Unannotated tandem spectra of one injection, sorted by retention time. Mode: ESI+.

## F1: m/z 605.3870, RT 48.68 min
605.387; 999
90.977; 63
59.050; 25
80.949; 17

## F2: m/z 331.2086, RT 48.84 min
331.209; 999
269.267; 821
302.867; 224
258.877; 187
98.985; 169
268.264; 128
270.270; 121
284.856; 61
240.866; 31
178.866; 18
176.989; 18
303.867; 17

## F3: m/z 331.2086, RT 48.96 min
331.209; 999
269.267; 809
302.867; 264
258.877; 203
98.985; 161
268.263; 117
270.270; 113
284.856; 66
240.867; 36
303.868; 23
259.876; 19

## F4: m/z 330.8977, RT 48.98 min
269.267; 999
302.867; 214
258.877; 191
98.985; 144
268.263; 140
270.270; 86
284.856; 58
240.866; 36
257.881; 23
301.870; 23

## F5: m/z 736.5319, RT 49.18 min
736.533; 999
184.074; 46
90.977; 42
59.050; 11
95.086; 9
178.031; 9
493.430; 8
76.990; 8
58.966; 8
110.877; 7

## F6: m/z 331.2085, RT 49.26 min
331.209; 999
269.267; 793
302.867; 229
258.877; 177
98.985; 156
270.270; 128
268.263; 118
284.856; 58
240.866; 35
303.867; 25

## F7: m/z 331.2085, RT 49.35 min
331.209; 999
269.267; 799
302.867; 291
258.877; 237
98.985; 156
268.263; 122
270.270; 116
284.856; 73
240.867; 41
303.868; 31
259.877; 22
176.989; 17

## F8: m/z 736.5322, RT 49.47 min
736.533; 999
184.073; 250
90.977; 25
86.097; 25
59.050; 16
393.975; 14
674.591; 13
455.402; 12
127.033; 11
545.469; 11
83.049; 10

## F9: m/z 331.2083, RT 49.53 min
331.209; 999
269.267; 805
302.867; 251
258.877; 185
98.985; 154
268.263; 130
270.270; 112
284.856; 70
240.866; 37
303.867; 21

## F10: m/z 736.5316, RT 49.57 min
736.534; 999
184.073; 707
86.097; 108
90.977; 38
59.050; 25
498.298; 24
95.086; 24
104.108; 22
185.077; 22
63.993; 19
67.055; 18
120.969; 18
338.265; 17
493.435; 17

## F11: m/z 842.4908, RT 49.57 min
591.438; 999
146.982; 490
86.097; 379
592.442; 184
569.455; 125
715.429; 122
498.297; 105
66.948; 94
311.259; 82
476.316; 75
184.074; 74
66.951; 72
95.086; 46
81.070; 45

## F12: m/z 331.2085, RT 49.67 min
331.209; 999
269.267; 766
302.867; 220
258.877; 191
98.985; 136
268.263; 117
270.270; 116
284.856; 65
240.866; 39
303.868; 18
259.878; 18

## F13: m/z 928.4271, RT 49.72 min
591.438; 999
146.982; 583
86.097; 310
592.443; 186
569.458; 130
311.259; 108
715.431; 78
498.297; 59
577.795; 50
578.297; 50
569.283; 44
461.205; 40
104.108; 40
71.074; 38

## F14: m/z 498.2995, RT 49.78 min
498.298; 999
86.097; 971
181.026; 368
125.000; 234
163.015; 132
336.803; 94
184.073; 70
274.952; 57
362.782; 50
71.074; 48
235.037; 38
334.809; 38
91.055; 37
119.086; 37

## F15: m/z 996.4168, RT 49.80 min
591.438; 999
146.982; 607
86.097; 270
592.441; 164
311.258; 107
569.459; 98
715.430; 96
498.299; 58
476.314; 40
461.208; 35
499.302; 21

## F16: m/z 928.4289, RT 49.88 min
591.438; 999
146.982; 597
86.097; 348
592.441; 206
569.454; 117
311.258; 105
715.434; 90
498.299; 66
577.794; 56
461.209; 54
90.977; 42
578.293; 38
83.086; 23
104.107; 22

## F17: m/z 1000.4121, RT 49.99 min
591.438; 999
146.982; 925
592.442; 481
86.097; 403
498.298; 146
578.796; 135
593.445; 109
311.258; 99
715.426; 99
569.454; 98
579.292; 95
184.074; 84
417.923; 53
578.293; 50

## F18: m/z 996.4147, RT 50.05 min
591.438; 999
146.982; 545
86.097; 312
592.444; 156
715.434; 107
569.455; 97
311.258; 87
498.298; 62
461.206; 58
476.312; 27
121.101; 25
104.107; 22
71.073; 21

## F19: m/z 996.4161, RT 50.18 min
591.439; 999
146.982; 637
86.097; 317
592.443; 228
311.258; 135
569.456; 93
715.428; 77
498.298; 63
476.315; 56
461.210; 48
91.055; 25
81.070; 25
71.074; 24
576.795; 23

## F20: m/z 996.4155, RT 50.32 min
591.438; 999
146.982; 607
86.097; 315
592.441; 228
311.259; 102
715.430; 73
569.456; 49
498.299; 36
461.208; 34
90.977; 31
538.948; 28
886.539; 27
81.070; 25
685.569; 25

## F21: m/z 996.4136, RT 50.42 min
591.439; 999
146.982; 639
86.097; 307
592.446; 225
569.455; 126
498.297; 96
311.259; 59
577.301; 47
715.429; 46
476.315; 41
90.977; 37
762.269; 35
461.204; 34
688.679; 32

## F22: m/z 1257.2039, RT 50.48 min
617.769; 999
643.748; 959
615.770; 553
521.849; 548
616.773; 477
641.750; 475
661.758; 454
523.848; 439
642.751; 404
660.760; 231
659.761; 223
519.852; 191
522.852; 164
576.669; 160

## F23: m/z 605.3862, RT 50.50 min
605.387; 999
90.977; 24
86.097; 21
184.074; 13
59.050; 12
80.948; 12
351.167; 11
115.894; 11
69.070; 10
219.807; 10
59.062; 10
74.922; 9
65.038; 9

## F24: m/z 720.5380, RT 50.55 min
720.539; 999
184.073; 103
90.977; 64
59.050; 29
360.215; 26
399.819; 14
551.315; 14
104.108; 13
66.959; 12
79.943; 12
84.001; 11

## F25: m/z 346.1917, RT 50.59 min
284.258; 999
346.192; 367
285.262; 245
255.157; 93
266.249; 92
274.872; 70
287.146; 65
273.167; 64
338.800; 57
83.086; 55
270.877; 55
212.872; 54
343.162; 52
69.071; 48

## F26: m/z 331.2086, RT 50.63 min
331.209; 999
269.267; 787
302.867; 221
258.877; 193
98.985; 174
270.270; 120
268.263; 118
284.856; 60
240.866; 34
303.868; 22
259.877; 16

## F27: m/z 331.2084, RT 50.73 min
331.209; 999
269.267; 872
302.867; 242
258.877; 200
98.985; 173
268.263; 143
270.270; 121
284.855; 65
240.866; 36
303.868; 24
259.879; 19

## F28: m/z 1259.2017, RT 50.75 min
619.768; 999
645.746; 919
617.769; 782
523.847; 685
643.749; 680
618.769; 554
644.749; 540
663.757; 494
525.847; 369
661.759; 309
521.848; 290
524.849; 228
662.762; 214
522.851; 176

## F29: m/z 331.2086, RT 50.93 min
331.209; 999
269.267; 788
302.867; 256
258.877; 215
98.985; 159
268.263; 125
270.270; 112
284.856; 71
240.866; 40
303.868; 26
178.866; 20
259.878; 19

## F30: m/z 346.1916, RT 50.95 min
284.258; 999
346.192; 381
285.262; 235
266.247; 100
255.157; 83
274.872; 80
273.168; 64
287.146; 60
338.801; 56
343.162; 55
57.071; 54
212.872; 53
95.086; 53
270.876; 52

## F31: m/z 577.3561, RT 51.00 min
577.352; 999
497.281; 71
498.299; 31
90.977; 30
505.335; 30
272.873; 24
89.060; 23
182.115; 21
111.003; 20
426.874; 19

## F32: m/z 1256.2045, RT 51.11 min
641.749; 999
615.771; 901
521.849; 448
613.772; 436
659.760; 425
639.751; 415
519.852; 376
614.775; 366
640.753; 327
523.847; 269
657.763; 190
658.764; 186
574.672; 139
522.851; 129

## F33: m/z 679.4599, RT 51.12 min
679.461; 999
184.073; 360
90.977; 49
59.050; 20
86.097; 16
85.029; 15
89.060; 14
558.473; 13
314.122; 11
185.077; 11
453.517; 11
396.324; 10
285.017; 10
348.996; 10

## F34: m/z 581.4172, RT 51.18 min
581.423; 999
90.977; 105
355.229; 75
57.071; 72
108.076; 54

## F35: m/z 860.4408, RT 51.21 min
498.298; 999
86.097; 676
476.313; 476
291.992; 371
248.002; 239
501.139; 209
181.026; 203
560.211; 141
125.000; 121
499.301; 109
310.003; 104
163.015; 82
184.073; 68
562.225; 43

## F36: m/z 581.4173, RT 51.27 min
581.422; 999
501.367; 116
501.278; 114
90.977; 95
89.061; 79
332.852; 63
549.786; 61
77.878; 56
178.169; 56
59.050; 55
96.924; 52
181.104; 51

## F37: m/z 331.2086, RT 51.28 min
331.209; 999
269.267; 826
302.867; 242
258.877; 211
98.985; 154
270.270; 129
268.263; 127
284.856; 67
240.866; 43
303.868; 28
259.878; 20

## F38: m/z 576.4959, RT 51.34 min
576.495; 999
497.283; 94
90.977; 57
220.937; 26
262.826; 21
77.916; 21

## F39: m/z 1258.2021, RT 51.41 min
617.769; 999
643.748; 902
615.771; 581
521.849; 556
641.751; 481
661.757; 461
523.847; 396
616.770; 367
642.750; 365
659.760; 272
519.851; 220
660.761; 217
576.670; 190
525.846; 175

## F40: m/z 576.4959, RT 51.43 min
576.496; 999
67.039; 100
90.977; 59
497.282; 24
525.801; 16
269.740; 14
98.960; 12

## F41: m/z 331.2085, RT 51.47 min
331.209; 999
269.267; 755
302.867; 259
258.877; 216
98.985; 177
270.270; 124
268.263; 118
284.856; 71
240.866; 42
303.868; 21
259.878; 21
178.865; 19

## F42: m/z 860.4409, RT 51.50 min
498.298; 999
86.097; 855
476.313; 481
291.992; 368
501.141; 270
248.003; 227
181.026; 205
499.305; 148
67.057; 130
560.212; 117
67.061; 80
477.318; 69
310.003; 68
184.073; 68

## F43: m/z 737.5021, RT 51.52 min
737.505; 999
184.074; 133
90.977; 43
59.050; 27
146.982; 27
388.864; 20
301.099; 19

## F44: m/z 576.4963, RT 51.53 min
576.496; 999
90.977; 25
497.282; 24
366.774; 15
57.071; 14
69.071; 13

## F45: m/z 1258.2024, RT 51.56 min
643.748; 999
617.769; 971
615.771; 571
641.750; 470
616.772; 455
521.849; 449
661.760; 430
642.750; 408
523.848; 396
659.758; 192
660.760; 188
519.853; 178
522.853; 160
525.847; 150

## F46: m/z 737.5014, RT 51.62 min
737.503; 999
184.074; 135
67.036; 89
90.977; 79
67.032; 76
234.981; 20
86.097; 17
97.066; 17

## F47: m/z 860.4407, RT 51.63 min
498.298; 999
86.097; 597
476.314; 427
291.992; 316
248.002; 210
181.027; 183
501.138; 165
310.003; 122
417.239; 118
560.210; 115
125.000; 64
163.015; 58
499.308; 40
500.212; 36

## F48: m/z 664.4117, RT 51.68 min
316.162; 999
315.166; 315
570.389; 249
248.237; 238
346.174; 175
314.165; 153
364.184; 136
262.253; 120
231.211; 97
56.050; 94
552.378; 77
363.188; 70
582.382; 66
558.487; 62

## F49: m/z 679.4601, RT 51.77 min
679.461; 999
184.073; 285
90.977; 35
89.060; 19
60.045; 14
59.050; 14
85.029; 14
86.097; 13
632.804; 11
88.975; 10
81.071; 9
345.375; 9
191.784; 8
192.918; 8

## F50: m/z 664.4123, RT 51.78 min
316.162; 999
315.165; 322
248.237; 213
570.388; 181
314.164; 157
346.172; 130
364.184; 123
262.252; 114
231.211; 98
56.050; 80
249.241; 65
582.385; 62
328.162; 61
317.165; 60

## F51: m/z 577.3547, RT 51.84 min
577.361; 999
505.335; 66
497.279; 31
461.269; 25
95.086; 22
431.845; 21
67.055; 21
495.097; 21
89.988; 21
90.977; 20
485.912; 19
356.831; 18
207.093; 18
167.056; 17

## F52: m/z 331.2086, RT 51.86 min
331.209; 999
269.267; 857
302.867; 260
258.877; 222
98.985; 165
268.263; 130
270.270; 113
284.856; 64
240.867; 35
303.867; 23
259.877; 19

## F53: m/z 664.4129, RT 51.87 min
316.162; 999
315.166; 325
248.237; 225
570.388; 220
346.173; 166
314.167; 127
364.184; 125
231.211; 120
262.253; 103
56.050; 99
582.389; 69
569.392; 61
249.241; 60
121.101; 37

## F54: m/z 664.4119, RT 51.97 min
316.162; 999
315.166; 287
570.386; 212
314.165; 193
248.237; 188
364.185; 142
346.172; 118
56.050; 97
328.162; 92
262.253; 92
90.977; 83
558.482; 48
231.211; 45
148.013; 43

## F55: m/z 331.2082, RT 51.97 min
331.209; 999
269.267; 776
302.867; 239
258.877; 192
98.985; 161
268.263; 124
270.270; 113
284.856; 64
240.867; 34
303.867; 22
259.877; 18

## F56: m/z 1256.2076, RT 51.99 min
641.750; 999
615.771; 877
521.850; 407
659.762; 386
613.772; 373
519.851; 370
640.752; 286
614.773; 281
639.753; 279
523.846; 199
657.766; 167
574.674; 137
658.762; 130
522.848; 128

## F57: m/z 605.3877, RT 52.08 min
605.387; 999
90.977; 17
292.276; 14
237.924; 14
95.125; 13
339.958; 13
141.958; 12

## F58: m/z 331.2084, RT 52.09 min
331.209; 999
269.267; 860
302.867; 272
258.877; 229
98.985; 186
268.263; 127
270.270; 116
284.856; 71
240.866; 47
303.868; 24
259.877; 23
178.867; 19
67.059; 17

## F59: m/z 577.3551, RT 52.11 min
577.352; 999
497.280; 69
90.977; 54
272.874; 22
285.010; 21
505.336; 17
169.849; 16
410.123; 15
517.333; 15
183.927; 14
91.058; 14

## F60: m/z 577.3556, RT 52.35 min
577.352; 999
497.283; 72
90.977; 66
272.875; 36
86.097; 23
246.830; 20
290.247; 19
505.333; 17
276.873; 16
116.858; 15
300.872; 15
56.047; 13

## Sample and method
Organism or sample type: Vulcanidas insolatus
Mass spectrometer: Q Exactive
Preparation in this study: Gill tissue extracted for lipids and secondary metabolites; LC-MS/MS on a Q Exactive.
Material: gill tissue
Title: Bathymodiolus comp
